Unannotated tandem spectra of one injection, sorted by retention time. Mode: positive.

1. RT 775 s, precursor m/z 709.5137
less abundant, 10-30%: m/z 145.0885, 172.1137, 215.1429, 439.2082, 460.1562, 495.2640, 496.2695, 510.9991, 511.3901, 526.0585, 608.0229, 608.4642, 621.4086, 664.4620, 665.4540, 670.5896
abundant, 30-100%: m/z 184.0737, 551.3293, 552.3363, 607.3875, 608.3951, 663.4514

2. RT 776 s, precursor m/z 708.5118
low abundance, 0-10%: m/z 228.1810, 371.1599, 440.1986, 609.4363
less abundant, 10-30%: m/z 149.1023, 184.0707, 194.1403, 496.2656, 553.3267, 609.3898, 665.4490, 703.9957, 705.5192, 706.5319, 708.5113
abundant, 30-100%: m/z 495.2645, 551.3256, 552.3326, 607.3896, 608.3979, 663.4522, 664.4581

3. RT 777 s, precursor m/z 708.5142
low abundance, 0-10%: m/z 81.0828, 125.0003, 179.1955, 291.8662, 548.4745, 589.4247, 663.0574
less abundant, 10-30%: m/z 495.3370, 496.2813, 551.4165, 552.3344, 554.3491, 609.4096, 665.4590, 705.5341
abundant, 30-100%: m/z 184.0710, 495.2699, 551.3310, 607.3931, 608.3950, 663.4534, 664.4517

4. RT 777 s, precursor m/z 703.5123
less abundant, 10-30%: m/z 86.0948, 185.0799, 235.1557, 279.2733, 291.2213, 341.3044, 342.0967, 399.2670, 438.3921, 450.3090, 495.2641, 532.0215, 553.5135, 568.9927, 607.3960, 607.4801, 663.4494, 665.0399, 701.4067
abundant, 30-100%: m/z 184.0740, 551.3286, 703.5088

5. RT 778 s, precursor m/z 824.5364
low abundance, 0-10%: m/z 161.1053, 162.1390, 279.0840, 698.4849, 767.5722
less abundant, 10-30%: m/z 124.0895, 146.9794, 158.1493, 162.1048, 163.0947, 164.1181, 167.0919, 184.0764, 236.0956, 452.9662, 646.6140, 686.4350, 754.5481, 756.5583
abundant, 30-100%: m/z 165.1130, 166.0970, 685.4373

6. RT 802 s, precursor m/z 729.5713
low abundance, 0-10%: m/z 67.9898, 78.0785, 85.1033, 86.0503, 95.0848, 98.9834, 111.0799, 125.0044, 125.1311, 130.0688, 146.9813, 184.0992, 190.1259, 216.9279, 266.2010, 338.2717, 380.7302, 586.4973
less abundant, 10-30%: m/z 185.0800, 337.2717, 339.2902
abundant, 30-100%: m/z 184.0719

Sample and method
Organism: Homo sapiens
Acquired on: maXis
Time: day -65
Clinical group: non-cystic fibrosis
Method: maXis
Material: sputum
Title: Rapid Response non-CF1
Tags: sputum
